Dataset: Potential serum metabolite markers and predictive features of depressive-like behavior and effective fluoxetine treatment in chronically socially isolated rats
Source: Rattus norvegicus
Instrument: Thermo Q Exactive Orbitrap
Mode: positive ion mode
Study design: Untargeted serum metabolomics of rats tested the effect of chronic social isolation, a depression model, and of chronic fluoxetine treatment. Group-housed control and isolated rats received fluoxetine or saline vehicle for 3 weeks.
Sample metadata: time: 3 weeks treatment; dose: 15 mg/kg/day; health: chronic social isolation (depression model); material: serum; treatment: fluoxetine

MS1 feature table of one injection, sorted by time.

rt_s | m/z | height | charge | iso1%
476 | 528.3076 | 5.9e5 | - | -
476 | 154.9899 | 3.9e5 | - | -
476 | 530.3234 | 3.5e5 | - | -
476 | 337.2730 | 3.1e5 | 1 | 26
476 | 159.1125 | 2.4e5 | - | -
476 | 566.4357 | 1.5e5 | - | -
476 | 162.0546 | 1.4e5 | - | -
476 | 130.5331 | 1.3e5 | - | -
476 | 109.0222 | 1.2e5 | - | -
476 | 111.0200 | 1.2e5 | - | -
476 | 131.5333 | 1.2e5 | - | -
476 | 89.5065 | 1.1e5 | - | -
476 | 180.9894 | 9.7e4 | - | -
476 | 76.0393 | 6.2e4 | - | -
476 | 169.9769 | 5.3e4 | - | -
476 | 178.1223 | 5.1e4 | - | -
479 | 229.1540 | 1.1e6 | - | -
479 | 343.2947 | 1.0e6 | 1 | 19
479 | 211.1184 | 4.7e5 | - | -
479 | 618.3596 | 3.3e5 | - | -
479 | 508.3390 | 3.1e5 | - | -
479 | 126.0547 | 3.0e5 | - | -
479 | 496.3389 | 2.7e5 | - | -
479 | 638.3287 | 2.6e5 | 1 | 45
479 | 240.2311 | 2.5e5 | - | -
479 | 267.1697 | 2.3e5 | - | -
479 | 621.3015 | 1.7e5 | - | -
479 | 510.3549 | 1.6e5 | - | -
479 | 218.1021 | 1.5e5 | - | -
479 | 181.0141 | 1.4e5 | - | -
479 | 83.0400 | 1.1e5 | - | -
479 | 161.1300 | 1.1e5 | - | -
479 | 218.0511 | 9.4e4 | - | -
479 | 124.0999 | 7.7e4 | - | -
483 | 468.3077 | 1.5e6 | 1 | 19
483 | 583.3229 | 1.0e6 | - | -
483 | 601.3336 | 1.0e6 | 1 | 30
483 | 72.0807 | 9.9e5 | - | -
483 | 313.2728 | 5.2e5 | - | -
483 | 101.0708 | 3.9e5 | - | -
483 | 138.0548 | 2.5e5 | - | -
483 | 100.1116 | 2.3e5 | - | -
483 | 204.1230 | 5.9e4 | - | -
483 | 318.1903 | 5.3e4 | - | -
483 | 105.0446 | 3.8e4 | - | -
486 | 146.1174 | 1.2e6 | - | -
486 | 74.0963 | 8.4e5 | - | -
486 | 102.0913 | 7.9e5 | - | -
486 | 452.2758 | 3.2e5 | - | -
486 | 573.3023 | 2.9e5 | - | -
486 | 555.2911 | 2.5e5 | - | -
486 | 171.1126 | 2.2e5 | - | -
486 | 110.0599 | 2.0e5 | - | -
486 | 155.1177 | 1.8e5 | - | -
486 | 328.2111 | 1.5e5 | - | -
486 | 85.0759 | 1.4e5 | - | -
486 | 186.9807 | 4.7e4 | - | -
489 | 83.0576 | 1.3e6 | - | -
489 | 466.3283 | 6.8e5 | - | -
489 | 174.1263 | 2.7e5 | - | -
489 | 224.0113 | 2.6e5 | - | -
489 | 180.0216 | 2.0e5 | - | -
489 | 288.1798 | 1.3e5 | - | -
489 | 223.9879 | 8.9e4 | - | -
489 | 106.0525 | 4.5e4 | - | -
493 | 766.5727 | 1.4e6 | - | -
493 | 820.5823 | 8.4e5 | - | -
493 | 792.5886 | 8.2e5 | - | -
493 | 83.0516 | 2.2e5 | - | -
493 | 69.0447 | 2.2e5 | - | -
493 | 226.0115 | 7.4e4 | - | -
496 | 780.5518 | 1.3e6 | 1 | 50
496 | 850.5928 | 7.6e5 | 1 | 53
500 | 796.6181 | 1.1e6 | - | -
500 | 815.6315 | 1.0e6 | - | -
500 | 83.0582 | 9.2e5 | - | -
500 | 852.6073 | 4.2e5 | - | -
500 | 140.0802 | 2.5e5 | - | -
503 | 746.5665 | 1.2e6 | 1 | 34
503 | 207.1124 | 1.1e6 | - | -
503 | 87.3974 | 5.0e5 | - | -
503 | 184.0726 | 4.1e5 | - | -
503 | 91.9500 | 4.0e5 | - | -
503 | 184.0649 | 2.1e5 | - | -
506 | 730.5365 | 1.5e6 | 1 | 41
506 | 748.5815 | 6.1e5 | - | -
506 | 744.5877 | 6.1e5 | 1 | 32
506 | 718.5724 | 4.2e5 | - | -
506 | 128.1072 | 3.2e5 | - | -
506 | 866.5870 | 1.7e5 | - | -
506 | 196.0164 | 1.3e5 | - | -
510 | 60.0445 | 1.2e6 | - | -
510 | 106.1110 | 1.1e6 | - | -
513 | 85.0283 | 1.4e6 | - | -
513 | 144.1017 | 1.4e6 | - | -
513 | 720.5878 | 1.3e6 | - | -
513 | 842.5880 | 1.2e6 | 1 | 42
513 | 205.1204 | 1.0e6 | - | -
513 | 143.1177 | 7.1e5 | - | -
513 | 840.5718 | 6.5e5 | - | -
513 | 838.5564 | 6.5e5 | 1 | 49
513 | 145.0491 | 5.2e5 | - | -
513 | 104.1008 | 4.6e5 | - | -
513 | 790.5566 | 3.2e5 | - | -
513 | 546.2816 | 3.2e5 | - | -
516 | 856.5659 | 1.1e6 | 1 | 54
516 | 148.1328 | 7.1e5 | - | -
516 | 854.5500 | 5.0e5 | 1 | 58
516 | 150.0581 | 3.0e5 | - | -
516 | 846.5454 | 2.6e5 | 1 | 46
516 | 882.5809 | 2.5e5 | - | -
516 | 872.5600 | 2.3e5 | - | -
519 | 130.0972 | 1.1e6 | - | -
519 | 874.5771 | 5.1e5 | 1 | 60
519 | 70.0651 | 2.0e5 | - | -
519 | 80.0492 | 1.9e5 | - | -
519 | 870.5445 | 1.8e5 | - | -
519 | 83.0401 | 1.1e5 | - | -
523 | 74.0963 | 6.0e5 | - | -
523 | 125.0150 | 3.5e5 | - | -
523 | 69.0447 | 2.9e5 | - | -
523 | 194.1175 | 1.1e5 | - | -
523 | 79.0415 | 8.8e4 | - | -
526 | 179.0618 | 1.5e5 | - | -
526 | 127.0121 | 1.1e5 | - | -
526 | 131.5333 | 8.1e4 | - | -
529 | 80.0493 | 6.8e5 | - | -
529 | 82.0650 | 6.3e5 | - | -
529 | 86.0988 | 5.2e5 | - | -
529 | 827.6976 | 5.0e5 | - | -
529 | 829.7118 | 3.5e5 | 1 | 74
529 | 841.7119 | 1.8e5 | - | -
529 | 674.4357 | 1.6e5 | - | -
533 | 146.0594 | 1.3e6 | - | -
533 | 783.6351 | 1.3e6 | 1 | 45
533 | 759.6346 | 9.7e5 | - | -
533 | 130.5332 | 8.0e4 | - | -
536 | 200.1276 | 2.6e5 | - | -
536 | 174.1275 | 9.6e4 | - | -
539 | 166.0415 | 2.9e5 | - | -
539 | 209.0538 | 1.6e5 | - | -
543 | 124.9994 | 3.3e5 | - | -
543 | 140.0105 | 2.9e5 | - | -
543 | 226.0802 | 2.0e5 | - | -
543 | 141.1020 | 1.5e5 | - | -
543 | 82.0525 | 7.5e4 | - | -
546 | 536.3708 | 1.3e6 | - | -
546 | 131.0909 | 7.2e5 | - | -
546 | 223.1073 | 2.6e5 | - | -
546 | 134.1174 | 1.8e5 | - | -
549 | 520.3717 | 8.2e5 | - | -
549 | 542.3236 | 6.4e5 | 1 | 28
549 | 130.5869 | 3.4e5 | - | -
549 | 504.3430 | 3.0e5 | - | -
553 | 508.3392 | 1.2e6 | - | -
553 | 130.0831 | 6.4e5 | - | -
553 | 71.0712 | 3.5e5 | - | -
553 | 113.0707 | 3.3e5 | - | -
553 | 479.3346 | 2.6e5 | - | -
553 | 71.0724 | 2.0e5 | - | -
553 | 130.3339 | 1.5e5 | - | -
556 | 112.0503 | 1.1e6 | - | -
556 | 102.0548 | 5.7e5 | - | -
556 | 124.3340 | 4.9e5 | - | -
556 | 83.0483 | 8.2e4 | - | -
559 | 85.0669 | 1.4e5 | - | -
563 | 506.3594 | 1.3e6 | - | -
563 | 90.0912 | 5.6e5 | - | -
563 | 195.1235 | 4.2e5 | - | -
563 | 64.0158 | 3.7e5 | - | -
563 | 86.0598 | 3.5e5 | - | -
563 | 67.0417 | 3.4e5 | - | -
563 | 540.3651 | 3.0e5 | - | -
563 | 584.3331 | 2.9e5 | - | -
563 | 202.1183 | 2.9e5 | - | -
563 | 213.1230 | 2.6e5 | - | -
563 | 127.0725 | 2.5e5 | - | -
563 | 83.0684 | 1.5e5 | - | -
563 | 378.2395 | 1.1e5 | - | -
563 | 138.9951 | 9.3e4 | - | -
563 | 246.1331 | 9.0e4 | - | -
563 | 168.0385 | 7.3e4 | - | -
566 | 131.0813 | 1.1e6 | - | -
566 | 266.0741 | 1.1e6 | - | -
566 | 86.0962 | 8.6e5 | - | -
566 | 468.3432 | 6.3e5 | - | -
566 | 380.2549 | 5.2e5 | - | -
566 | 513.3370 | 3.6e5 | - | -
566 | 157.0970 | 3.1e5 | - | -
566 | 459.2873 | 2.3e5 | - | -
566 | 534.3169 | 1.9e5 | - | -
566 | 538.3497 | 1.9e5 | - | -
566 | 445.7732 | 1.4e5 | - | -
566 | 102.1276 | 1.3e5 | - | -
566 | 250.1278 | 9.6e4 | - | -
566 | 264.2680 | 8.5e4 | - | -
566 | 152.0703 | 8.2e4 | - | -
566 | 69.0447 | 8.0e4 | - | -
566 | 122.0963 | 7.5e4 | - | -
566 | 106.0523 | 6.1e4 | - | -
